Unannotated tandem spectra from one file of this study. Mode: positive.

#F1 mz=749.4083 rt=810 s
strong (>30%): 749.4045 749.4088 749.4131 749.4175
medium (5-30%): 447.3253 449.3698 609.3502 611.1850 734.4427 737.4479 744.4680 744.4939 747.3683 749.4002

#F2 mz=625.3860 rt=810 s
strong (>30%): 105.0719 128.0474 130.1644 131.0873 135.0062 146.9826 229.1420 371.0421 495.2104 511.2650 567.3429 623.3243 623.3756 623.4269

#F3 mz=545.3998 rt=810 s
strong (>30%): 403.2825 529.3886 545.4005 545.4042 545.4079
medium (5-30%): 146.1199 479.1073 485.3397

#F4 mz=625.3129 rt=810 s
strong (>30%): 625.3144
medium (5-30%): 623.3204
weak (<5%): 96.9216 332.1916 471.1711 623.3362 623.3993

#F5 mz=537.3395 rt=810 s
strong (>30%): 537.3409 537.3446
medium (5-30%): 97.0275 98.0857 156.0777 401.2224 537.3373
weak (<5%): 111.0426 147.0842 264.9574 535.3208 535.3245

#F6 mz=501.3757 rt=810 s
strong (>30%): 102.0934 102.1269 102.1285 485.3502 501.3800
medium (5-30%): 106.8646 320.1992 358.8854 501.3764

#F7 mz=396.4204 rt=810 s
strong (>30%): 128.1458 396.4192 396.4224 396.4255
medium (5-30%): 396.4161
weak (<5%): 130.1626

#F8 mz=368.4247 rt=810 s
strong (>30%): 368.4259 368.4290
weak (<5%): 324.3325

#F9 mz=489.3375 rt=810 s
strong (>30%): 489.3411
medium (5-30%): 158.9694
weak (<5%): 130.1626 193.1599 215.1230 353.1694 403.1111

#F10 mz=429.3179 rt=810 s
strong (>30%): 429.3152 429.3185 429.3217
medium (5-30%): 130.1608 300.1551 343.2206 360.1588 361.2122 362.2311 367.2500 387.1763 387.2727

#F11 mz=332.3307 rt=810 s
strong (>30%): 332.3327 332.3356
medium (5-30%): 119.0882 240.2655 240.2680 240.2729 332.3298

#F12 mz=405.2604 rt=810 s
strong (>30%): 405.2620 405.2652
medium (5-30%): 339.1662 405.2588
weak (<5%): 108.0917 142.0606 269.0786 344.2284 362.3394

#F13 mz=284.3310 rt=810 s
strong (>30%): 282.1081 284.3313 284.3340

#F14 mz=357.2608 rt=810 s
strong (>30%): 357.2616 357.2646
medium (5-30%): 243.1695 357.2587
weak (<5%): 105.0768 280.0812 315.1941 315.2783 320.0268

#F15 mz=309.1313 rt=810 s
strong (>30%): 309.1299 309.1327 309.1355
medium (5-30%): 190.9044 194.1539 229.0415 252.1192
weak (<5%): 173.0208 174.0179 211.0562

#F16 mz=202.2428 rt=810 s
strong (>30%): 116.1439 117.1492

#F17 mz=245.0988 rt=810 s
strong (>30%): 215.0929
medium (5-30%): 243.1252

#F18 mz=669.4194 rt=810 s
strong (>30%): 101.0597 101.0613 102.0662 121.0675 173.1185 362.3063 669.4152 669.4193 669.4233 669.4274
medium (5-30%): 290.2426 651.4856 667.4581 669.4111

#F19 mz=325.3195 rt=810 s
strong (>30%): 135.0815 282.3204 284.2994 308.2970

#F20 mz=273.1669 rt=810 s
strong (>30%): 273.1664 273.1690 273.1716 273.1742
medium (5-30%): 272.1252 272.1565 272.1956 273.2003

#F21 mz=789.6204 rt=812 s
strong (>30%): 130.1608 789.6167 789.6212 789.6256 789.6301
medium (5-30%): 124.0890 130.1590 130.1626 200.2385 769.7431 787.5665 789.6123
weak (<5%): 733.4196 772.4594

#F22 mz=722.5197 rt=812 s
strong (>30%): 102.1285 103.1339 325.3208 513.5544 523.4714 663.4591 664.4567 685.4391
medium (5-30%): 133.0888 200.2385 663.5038 664.4811

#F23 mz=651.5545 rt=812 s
strong (>30%): 651.5542
medium (5-30%): 123.1192 284.2674 608.4183 635.4396 649.5308 649.6396
weak (<5%): 607.2495

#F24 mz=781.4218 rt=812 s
strong (>30%): 781.4275 781.4319
medium (5-30%): 95.0498 112.0507 117.0552 141.0603 535.4341 668.4302 753.2813 779.4100 779.4321 779.5159 781.4186 781.4230

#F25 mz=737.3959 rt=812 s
strong (>30%): 737.3964 737.4007 737.4050
medium (5-30%): 125.0538 140.0804 140.0841 147.0842 155.0685 184.1100 189.0551 476.2614 650.2560 700.3682 737.3922

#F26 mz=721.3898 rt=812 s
strong (>30%): 721.3879 721.3922 721.3964
medium (5-30%): 111.0426 137.0964 141.0528 184.1100 185.0847 288.0178 515.1815 518.2133 719.3055 719.3903
weak (<5%): 142.0624

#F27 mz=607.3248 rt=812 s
strong (>30%): 607.3273
medium (5-30%): 142.9415 439.1478 471.3083 537.3959 590.4319 605.3545 605.4012
weak (<5%): 587.4521

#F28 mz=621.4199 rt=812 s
strong (>30%): 621.4163 621.4202 621.4241 621.4281
medium (5-30%): 99.0836 133.0888 133.0906 147.0823 199.1866 273.1089 603.4043 619.4363 619.4482 621.4123

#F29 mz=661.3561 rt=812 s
strong (>30%): 661.3523 661.3604
medium (5-30%): 165.0151 453.2304 529.0251 594.2703 659.2975 659.3016 659.3422 659.4396 661.3483 661.3564 661.3645
weak (<5%): 629.3516

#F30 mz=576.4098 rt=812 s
strong (>30%): 576.4125 576.4163
medium (5-30%): 107.0869 121.0640 132.0952 133.0870 147.0823 147.0842 442.1299 447.2552 509.1412 559.3838 559.3875 560.3896

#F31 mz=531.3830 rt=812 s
strong (>30%): 531.3867
medium (5-30%): 100.1135 108.0900 121.0658 126.0560 163.1185 165.0963 278.2225 465.2828 495.3334 515.3502 515.3609 515.3716 529.4032

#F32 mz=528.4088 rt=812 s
strong (>30%): 118.1245 132.0771 177.1105 274.2513 371.2248 371.2278 371.2339 511.3687 511.3794 511.3865 511.3901 511.3937 528.4110 528.4147

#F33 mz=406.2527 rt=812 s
strong (>30%): 406.2551 406.2583
medium (5-30%): 119.0882 132.0825 196.1141 196.1163 196.1185 198.1220 390.2233
weak (<5%): 119.0900 391.2260

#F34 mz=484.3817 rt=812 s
strong (>30%): 104.9715 327.1989 327.2018 327.2047 327.2075 467.3542 467.3576
medium (5-30%): 134.0952 229.0104 391.2854 425.2125 467.3610 467.3644 484.3828

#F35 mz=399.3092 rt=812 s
strong (>30%): 399.3096 399.3128
medium (5-30%): 121.0658 271.1564 272.1617 399.3065
weak (<5%): 100.0740 105.0152 133.0906 177.1063 343.2206 358.1493 358.1553 359.2177

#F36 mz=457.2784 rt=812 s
strong (>30%): 457.2731 457.2798 457.2832
medium (5-30%): 101.0597 184.9859 249.0747 297.1047 331.1555 414.9101 457.2765
weak (<5%): 174.1200 455.3456

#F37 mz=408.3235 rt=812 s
strong (>30%): 408.3185 408.3217 408.3249 408.3281
medium (5-30%): 98.0842 101.0660 113.0533 119.0848 136.1120 198.1509 198.1531 198.1576 199.1554 211.1825

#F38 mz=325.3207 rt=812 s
strong (>30%): 325.3179 325.3236
medium (5-30%): 111.1192
weak (<5%): 142.1171

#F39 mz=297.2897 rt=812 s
strong (>30%): 98.0623 111.1192 186.2238 254.2892 297.2873 297.2900 297.2927
medium (5-30%): 186.2216 186.2259

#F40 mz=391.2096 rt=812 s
strong (>30%): 391.2072 391.2104 391.2135
medium (5-30%): 171.0042 187.0701 289.0297 304.9626 391.2041
weak (<5%): 158.9714 252.1116 321.1501

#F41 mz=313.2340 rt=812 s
strong (>30%): 313.2333 313.2361
medium (5-30%): 146.0740 295.1930

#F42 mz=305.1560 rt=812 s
strong (>30%): 305.1558 305.1585
medium (5-30%): 198.9993 218.9246 238.9519

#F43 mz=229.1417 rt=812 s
strong (>30%): 229.1420 229.1444
medium (5-30%): 107.0607 116.0724

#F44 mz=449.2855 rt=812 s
strong (>30%): 449.2860 449.2894
medium (5-30%): 95.0468 111.0410 262.1841

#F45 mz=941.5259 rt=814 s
strong (>30%): 941.5181 941.5229 941.5278 941.5327
medium (5-30%): 101.0645 237.0820 394.8821 877.9821 939.4730 939.5359 939.6232 941.5132 941.5375
weak (<5%): 707.0587

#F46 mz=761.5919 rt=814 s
strong (>30%): 761.5881 761.5924 761.5968 761.6011
medium (5-30%): 99.0821 126.1022 181.0480 211.0952 211.0975 621.4320 717.5731 723.3884 723.4097 761.5837

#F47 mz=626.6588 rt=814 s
strong (>30%): 626.6586 626.6626 626.6666
medium (5-30%): 565.5977 626.6547

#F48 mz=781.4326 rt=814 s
strong (>30%): 781.4275 781.4363
medium (5-30%): 111.1259 139.0741 158.9654 199.1376 230.1166 267.2723 647.1006 658.3971 710.4749 715.4496 779.3835 779.4453

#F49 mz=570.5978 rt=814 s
strong (>30%): 570.5997 570.6034
medium (5-30%): 570.5921 570.5959
weak (<5%): 478.5368

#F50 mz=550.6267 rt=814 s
strong (>30%): 550.6277 550.6314 550.6351
medium (5-30%): 550.6388
weak (<5%): 550.3162 550.3644 550.6685 550.7241

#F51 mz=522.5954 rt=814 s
strong (>30%): 522.5933 522.5969 522.6005
weak (<5%): 492.5694

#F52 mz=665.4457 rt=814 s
strong (>30%): 665.4429 665.4469 665.4510
medium (5-30%): 95.0868 101.0581 101.0613 121.0658 199.1331 233.1928 245.0534 290.2426 443.3070 536.3195 663.4753

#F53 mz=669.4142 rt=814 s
strong (>30%): 669.4111 669.4152 669.4193 669.4233
medium (5-30%): 101.0597 101.0613 101.0629 156.0757 173.1185 273.0932 660.4829 667.4092 667.4337 667.4581

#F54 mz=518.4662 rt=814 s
strong (>30%): 518.4651 518.4723
medium (5-30%): 199.1532 211.1848 321.3314
weak (<5%): 198.1531 477.3000

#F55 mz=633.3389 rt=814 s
strong (>30%): 633.3381
medium (5-30%): 142.0643 219.0789 508.2288
weak (<5%): 98.0341

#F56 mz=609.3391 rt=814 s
strong (>30%): 609.3385 609.3424
medium (5-30%): 609.3463
weak (<5%): 607.3391

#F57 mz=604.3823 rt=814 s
strong (>30%): 163.0782 177.1294 263.1650 604.3868
medium (5-30%): 121.0658 177.1504 178.1298 207.1032 264.1657 401.2192 475.2377 476.2407 531.2992 602.4070

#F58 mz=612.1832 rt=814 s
strong (>30%): 147.0670 281.0527 355.0696 356.0739 609.3424 610.1892 612.1777
medium (5-30%): 149.0591 357.0735 359.0800 400.9945 416.0310 579.1245 610.1814

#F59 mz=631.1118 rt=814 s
strong (>30%): 631.1130 631.1169
medium (5-30%): 579.4022 625.3144 625.3184 625.3420 631.1209
weak (<5%): 145.0883 425.1180 446.9644 619.3302 625.3223 626.3224 628.3212

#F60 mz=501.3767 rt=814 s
strong (>30%): 501.3764 501.3800
medium (5-30%): 101.0724 102.1285 102.1301 103.1307 363.0707 399.2528 461.3813 483.3852
weak (<5%): 133.0560 382.2975

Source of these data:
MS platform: timsTOF fleX
Run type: blank
Method: timsTOF fleX
Dataset: TIMSCONVERT Raw Data LC-TIMS-MS/MS MALDI-TIMS-qTOF-DD MAALDI-TIMS-qTOF-IMS
MassIVE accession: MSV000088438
